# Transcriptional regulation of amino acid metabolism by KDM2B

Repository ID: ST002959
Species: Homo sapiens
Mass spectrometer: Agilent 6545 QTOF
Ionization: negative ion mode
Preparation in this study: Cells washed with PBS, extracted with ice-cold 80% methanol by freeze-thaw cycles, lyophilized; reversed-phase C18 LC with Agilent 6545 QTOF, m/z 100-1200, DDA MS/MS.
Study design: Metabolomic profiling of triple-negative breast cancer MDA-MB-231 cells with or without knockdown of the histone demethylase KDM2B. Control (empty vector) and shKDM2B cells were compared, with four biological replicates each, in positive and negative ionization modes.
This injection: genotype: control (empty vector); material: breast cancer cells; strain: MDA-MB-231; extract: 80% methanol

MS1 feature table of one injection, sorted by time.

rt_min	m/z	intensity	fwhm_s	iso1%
13.25	323.014	1.3e5	4	-
13.25	285.171	9.4e4	3	-
13.25	559.040	7.2e4	60	-
13.25	228.990	4.7e4	154	-
13.26	244.985	5.7e4	12	-
13.26	311.013	4.4e4	18	-
13.27	230.054	8.6e4	58	-
13.27	271.192	7.8e4	8	15
13.27	367.019	7.8e4	8	-
13.27	298.994	5.6e4	4	-
13.28	339.007	8.1e4	11	-
13.28	268.985	6.5e4	11	-
13.29	393.063	1.6e5	4	22
13.30	333.077	3.0e5	5	-
13.30	501.037	1.8e5	104	-
13.30	264.991	1.5e5	6	-
13.35	331.000	9.1e4	4	-
13.35	287.186	4.1e4	9	-
13.36	348.087	2.0e5	4	-
13.36	301.166	1.3e5	4	22
13.36	485.025	1.0e5	11	-
13.36	285.207	9.0e4	13	-
13.36	531.010	8.9e4	6	-
13.36	581.005	6.4e4	50	-
13.36	164.926	5.8e4	9	-
13.36	394.093	4.3e4	3	-
13.36	603.049	4.0e4	16	-
13.37	187.133	2.0e5	5	-
13.39	243.160	1.9e5	7	19
13.39	329.176	4.6e4	4	-
13.40	266.115	1.7e5	4	-
13.40	527.014	8.5e4	17	-
13.40	201.022	3.7e4	17	-
13.41	376.985	7.9e4	4	-
13.41	525.056	7.4e4	16	-
13.41	609.039	6.8e4	84	-
13.41	298.994	5.2e4	6	-
13.41	227.128	4.7e4	4	-
13.42	429.017	1.1e5	6	-
13.42	245.002	6.3e4	4	-
13.42	573.057	5.2e4	13	-
13.43	324.990	7.5e4	9	-
13.44	322.993	1.5e5	11	-
13.44	283.192	5.5e4	10	-
13.45	529.031	1.4e5	104	-
13.45	374.990	1.4e5	4	-
13.45	325.149	1.4e5	10	20
13.45	499.021	1.3e5	111	-
13.45	531.028	9.1e4	15	-
13.46	393.016	9.4e4	9	-
13.46	467.015	1.5e5	105	-
13.46	623.014	4.4e4	8	-
13.47	505.011	2.4e5	113	19
13.47	428.998	9.9e4	6	-
13.47	332.998	9.2e4	17	-
13.47	575.015	7.8e4	9	-
13.47	520.030	4.3e4	11	-
13.47	201.113	4.1e4	2	-
13.47	299.013	3.8e4	14	-
13.48	595.022	9.0e4	78	-
13.48	164.835	5.8e4	47	-
13.48	283.001	5.0e4	65	-
13.49	613.010	6.0e4	36	-
13.49	627.028	5.7e4	43	-
13.49	605.025	4.8e4	51	-
13.49	287.151	4.2e4	4	-
13.50	511.040	1.1e5	84	18
13.50	413.005	9.3e4	148	-
13.50	377.004	9.0e4	10	-
13.50	457.031	8.8e4	62	-
13.50	427.020	8.7e4	15	-
13.50	581.026	5.0e4	6	-
13.51	239.128	3.1e5	4	14
13.51	481.031	1.2e5	54	15
13.51	559.041	7.4e4	6	-
13.51	325.009	7.1e4	7	-
13.51	195.138	4.0e4	4	-
13.52	375.007	9.7e4	14	-
13.52	367.001	8.5e4	72	-
13.52	213.149	5.3e4	6	-
13.54	338.989	9.9e4	16	-
13.54	577.031	8.4e4	73	-
13.54	331.046	7.8e4	9	-
13.54	315.182	5.4e4	5	-
13.55	495.009	8.4e4	7	-
13.55	273.171	6.4e4	5	-
13.55	657.019	3.7e4	16	-
13.56	392.998	8.5e4	14	-
13.56	331.000	8.1e4	4	-
13.56	161.044	5.1e4	4	-
13.57	533.042	1.6e5	100	-
13.57	449.024	1.5e5	117	-
13.57	452.999	1.2e5	77	-
13.57	429.017	1.2e5	9	15
13.57	334.994	1.1e5	49	-
13.57	350.052	9.1e4	173	-
13.57	507.028	9.0e4	102	-
13.57	351.008	7.9e4	27	-
13.57	575.054	6.7e4	25	-
13.57	591.046	5.4e4	15	-
13.58	399.007	1.0e5	88	-
13.58	376.985	8.3e4	6	-
13.58	571.041	5.6e4	52	-
13.58	301.202	3.9e4	6	-
13.58	317.197	3.9e4	5	-
13.59	243.160	1.2e5	5	-
13.59	313.149	6.9e4	14	-
13.59	259.192	4.5e4	5	-
13.60	206.017	6.8e4	4	-
13.61	485.193	1.7e5	5	30
13.62	355.000	1.2e5	4	-
13.62	559.022	7.7e4	5	-
13.62	286.996	3.9e4	5	-
13.62	269.003	3.6e4	11	-
13.63	463.002	9.3e4	66	-
13.63	615.049	4.8e4	3	-
13.63	313.010	4.4e4	8	-
13.64	326.989	7.0e4	54	-
13.64	349.011	6.1e4	6	-
13.65	277.181	4.1e4	9	-
13.66	215.165	1.3e5	5	13
13.66	323.014	1.3e5	6	-
13.66	355.176	1.1e5	5	26
13.66	477.018	1.0e5	122	20
13.66	397.011	8.8e4	10	-
13.66	337.009	8.6e4	17	-
13.66	377.004	8.4e4	33	-
13.66	393.017	7.5e4	5	-
13.66	324.990	6.1e4	29	-
13.66	377.158	4.2e4	4	-
13.68	479.033	1.3e5	110	-
13.68	332.042	1.1e5	378	-
13.68	361.133	1.0e5	5	20
13.68	270.171	8.5e4	4	-
13.68	283.192	7.1e4	6	-
13.68	599.036	5.3e4	31	-
13.69	621.040	5.0e4	66	-
13.69	635.015	3.7e4	15	-
13.70	435.007	1.5e5	119	-
13.70	515.015	1.5e5	123	-
13.70	525.056	6.7e4	4	-
13.70	538.020	3.6e4	32	-
13.70	360.991	8.7e4	4	-
13.70	461.005	8.5e4	67	-
13.70	187.042	5.2e4	30	-
13.72	237.149	6.8e4	5	-
13.72	244.137	4.0e4	7	-
13.73	243.160	4.8e4	8	-
13.74	332.998	7.3e4	10	-
13.74	603.048	4.1e4	19	-
13.76	382.995	7.9e4	14	-
13.77	428.998	9.3e4	14	-
13.77	425.005	9.0e4	83	-
13.77	607.023	5.8e4	47	-
13.77	519.027	2.1e5	110	-
13.77	375.052	1.6e5	3	-
13.77	523.001	1.5e5	96	-
13.77	547.021	1.4e5	83	-
13.77	355.000	1.2e5	8	-
13.77	339.007	6.8e4	59	-
13.77	645.018	5.4e4	31	-
13.77	330.049	5.3e4	131	-
13.78	559.022	8.4e4	72	15
13.78	457.012	8.1e4	5	-
13.78	431.014	8.1e4	6	-
13.79	543.047	1.1e5	85	-
13.79	615.010	5.4e4	13	-
13.79	474.008	3.9e4	79	-
13.80	551.033	1.7e5	96	22
13.80	565.012	1.2e5	47	-
13.80	380.998	9.6e4	9	-
13.80	307.159	5.6e4	5	-
13.80	160.975	5.3e4	9	-
13.80	267.160	5.2e4	5	-
13.80	329.234	4.2e4	6	-
13.80	623.054	3.7e4	10	-
13.81	431.033	8.2e4	7	-
13.81	383.014	7.8e4	29	-
13.81	571.041	6.0e4	15	-
13.81	287.039	5.2e4	14	-
13.81	348.060	5.0e4	89	-
13.81	161.044	4.8e4	5	-
13.83	316.985	7.9e4	2	-
13.83	591.028	4.8e4	9	-
13.83	603.008	4.5e4	7	-
13.85	565.051	1.1e5	3	-
13.85	283.192	9.9e4	12	24
13.85	458.990	9.7e4	88	-
13.85	392.998	9.3e4	19	-
13.85	691.042	4.7e4	9	-
13.86	396.992	1.1e5	14	-
13.89	313.149	2.4e5	5	17
13.89	365.005	6.1e4	32	-
13.89	314.988	4.6e4	32	-
13.89	287.012	4.0e4	5	-
13.90	513.037	8.7e4	5	-
13.90	631.043	3.6e4	9	-
13.91	537.018	2.2e5	97	-
13.91	360.991	1.1e5	18	-
13.91	639.030	4.9e4	42	-
13.92	327.164	2.0e5	8	18
13.92	475.021	1.1e5	117	-
13.92	518.179	8.7e4	6	34
13.92	577.012	6.9e4	3	-
13.93	561.036	1.3e5	95	-
13.93	545.042	9.0e4	6	-
13.93	394.995	9.0e4	55	-
13.93	557.025	7.9e4	128	-
13.93	677.025	4.5e4	33	-
13.94	431.014	8.4e4	38	-
13.94	381.017	6.9e4	4	-
13.94	301.202	5.5e4	7	-
13.94	243.160	3.7e4	10	-
13.95	447.008	1.1e5	63	21
13.95	553.013	7.9e4	105	18
13.95	641.045	4.9e4	55	-
13.96	555.007	1.4e5	81	-
13.96	187.133	9.9e4	4	-
13.96	406.995	7.5e4	37	15
13.96	599.015	6.2e4	8	-
13.96	362.988	5.7e4	5	-
13.97	488.999	9.1e4	114	-
13.97	541.030	8.1e4	51	-
13.97	427.002	7.8e4	64	-
13.97	567.027	7.8e4	49	-
13.97	599.036	6.2e4	17	-
13.97	162.981	6.0e4	6	-
13.97	244.985	6.0e4	22	-
13.97	295.060	3.9e4	8	-
13.98	579.029	1.3e5	98	-
13.98	322.993	1.2e5	6	-
13.98	495.008	9.5e4	87	-
13.98	457.010	8.9e4	52	-
13.98	349.056	7.7e4	40	-
13.98	591.046	5.0e4	4	-
13.98	607.061	4.8e4	7	-
13.98	293.045	4.2e4	6	-
13.99	355.000	1.1e5	6	-
13.99	162.019	1.0e5	5	-
13.99	493.011	9.8e4	103	-
13.99	336.146	5.3e4	4	-
14.00	490.995	1.4e5	104	-
14.00	593.046	8.3e4	79	-
14.00	337.029	6.3e4	24	-
14.01	287.223	1.5e5	9	-
14.01	257.176	8.3e4	5	-
14.01	535.023	8.1e4	83	21
14.01	539.035	7.4e4	98	-
14.02	531.028	1.3e5	73	-
14.02	295.155	4.4e4	3	-
14.02	503.016	1.1e5	100	-
14.02	509.024	1.0e5	90	18
14.02	540.994	7.1e4	3	-
14.03	545.042	8.7e4	16	-
14.04	565.012	1.4e5	3	18
14.04	485.005	1.3e5	96	-
14.04	299.187	7.8e4	7	17
14.04	577.012	6.4e4	5	-
14.04	653.046	4.0e4	41	-
14.05	374.989	7.9e4	7	-
14.06	479.015	9.3e4	8	-
14.06	419.014	9.1e4	2	-
14.06	575.015	6.0e4	9	-
14.06	613.009	5.5e4	6	-
14.06	269.176	5.4e4	5	-
14.07	567.008	6.2e4	4	-
14.08	355.020	1.1e5	5	-
14.08	380.998	7.6e4	16	-
14.08	659.035	5.4e4	81	-
14.08	163.039	5.8e4	7	-
14.10	287.039	4.7e4	12	-
14.11	575.054	5.9e4	14	-
14.11	325.009	4.4e4	9	-
14.12	303.056	8.8e4	231	-
14.12	333.038	6.2e4	29	-
14.13	416.998	9.1e4	25	-
14.13	349.057	7.3e4	22	-
14.13	407.014	5.7e4	5	-
14.13	607.060	5.3e4	7	-
14.13	284.999	3.8e4	25	-
14.14	206.050	8.5e4	88	-
14.14	540.991	6.5e4	4	-
14.14	351.009	5.9e4	22	-
14.15	535.022	7.7e4	5	-
14.15	265.142	7.2e4	5	-
14.15	361.010	6.4e4	13	-
14.15	647.015	6.0e4	29	-
14.15	599.015	5.9e4	7	-
14.15	160.976	4.9e4	29	-
14.15	671.036	4.5e4	8	-
14.16	569.024	1.7e5	100	-
14.16	517.012	1.2e5	94	-
14.16	419.014	8.7e4	40	-
14.16	541.030	7.5e4	18	-
14.17	346.178	1.6e5	4	22
14.17	345.062	4.6e4	5	-
14.17	639.029	4.4e4	24	-
14.17	293.046	4.2e4	19	-
14.19	470.125	5.6e4	4	-
14.19	267.115	3.9e4	7	-
14.19	324.991	3.8e4	9	-
14.20	424.119	2.2e5	5	31
14.20	355.000	1.1e5	10	-
14.20	356.999	5.8e4	73	-
14.21	297.117	2.4e5	5	14
14.21	263.165	7.4e4	4	-
14.21	571.040	6.5e4	20	-
14.21	625.053	5.7e4	65	-
14.22	601.030	1.6e5	79	-
14.22	597.018	1.2e5	92	-
14.22	611.034	9.5e4	59	-
14.22	285.207	6.9e4	4	-
14.23	595.042	6.3e4	12	-
14.23	163.039	5.5e4	6	-
14.23	609.038	4.8e4	8	-
14.24	511.021	9.8e4	47	-
14.25	300.992	4.6e4	11	-
14.26	339.163	1.3e5	10	20
14.26	301.166	4.1e4	6	-
14.28	117.018	1.8e5	786	-
14.28	331.046	9.8e4	197	-
14.28	547.057	9.5e4	4	24
14.28	287.223	8.8e4	5	19
14.28	535.022	8.3e4	8	-
14.28	360.991	5.4e4	6	-
14.28	727.022	4.4e4	16	-
14.28	673.052	4.1e4	33	-
14.29	565.012	1.3e5	13	-
14.29	645.018	4.4e4	10	-
14.30	451.002	9.7e4	5	-
14.30	521.005	9.4e4	116	15
14.30	380.998	6.1e4	7	-
14.30	635.014	5.2e4	43	-
14.30	293.069	4.0e4	6	-
14.31	647.056	6.1e4	16	-
14.32	453.287	1.7e5	6	27
14.32	392.998	7.9e4	40	-
14.33	201.149	2.1e5	4	15
14.33	545.042	9.1e4	3	-
14.33	599.015	6.6e4	4	-
14.33	539.015	6.6e4	11	-
14.34	577.012	6.8e4	10	-
14.34	463.021	6.8e4	8	-
14.34	385.011	6.3e4	7	-
14.34	365.024	4.1e4	8	-
14.34	259.192	3.8e4	7	-
14.35	396.991	5.8e4	39	-
14.35	679.021	5.6e4	22	-
14.35	227.165	5.5e4	6	-
14.35	649.033	4.3e4	38	-
14.36	563.033	1.1e5	82	-
14.36	527.014	9.2e4	87	-
14.36	245.066	8.3e4	33	-
14.36	481.011	7.1e4	9	-
14.36	377.004	5.7e4	13	-
14.36	621.038	5.5e4	29	-
14.37	405.017	1.1e5	41	-
14.37	535.002	7.5e4	9	-
14.37	709.032	4.1e4	28	-
14.38	583.041	1.5e5	82	-
14.38	619.021	1.4e5	81	-
14.38	395.244	9.7e4	4	20
14.38	643.042	6.9e4	54	25
14.38	641.026	4.3e4	54	-
14.39	615.048	1.0e5	51	-
14.39	595.042	6.7e4	33	-
14.39	543.028	6.0e4	3	-
14.39	301.122	4.8e4	7	-
14.39	663.030	3.9e4	15	-
14.40	627.026	4.3e4	5	-
14.40	447.135	1.2e5	5	23
14.40	581.024	1.0e5	90	-
14.40	503.014	9.0e4	5	-
14.40	324.992	4.3e4	33	-
14.40	185.006	3.8e4	188	-
14.41	357.228	6.2e4	8	20
14.41	283.192	5.9e4	9	-
14.41	238.995	3.7e4	28	-
14.43	352.985	4.9e4	7	-
14.44	390.240	9.2e4	5	23
14.44	331.249	4.5e4	4	-
14.45	591.028	7.5e4	59	-
14.45	603.008	6.0e4	59	-
14.45	453.287	3.1e5	4	25
14.45	327.164	1.5e5	16	19
14.45	281.046	1.3e5	277	-
14.45	428.998	6.8e4	44	-
14.45	639.028	3.7e4	4	-
14.46	285.207	1.4e5	9	22
14.46	633.037	1.1e5	65	-
14.46	575.015	6.6e4	8	-
14.46	311.223	6.0e4	7	-
14.46	296.617	4.9e4	23	-
14.47	449.005	7.9e4	42	-
14.47	543.047	7.2e4	7	-
14.47	229.181	6.6e4	4	-
14.47	241.145	5.1e4	8	-
14.47	146.011	3.9e4	83	-
14.48	535.002	9.6e4	20	17
14.48	529.011	8.6e4	10	-
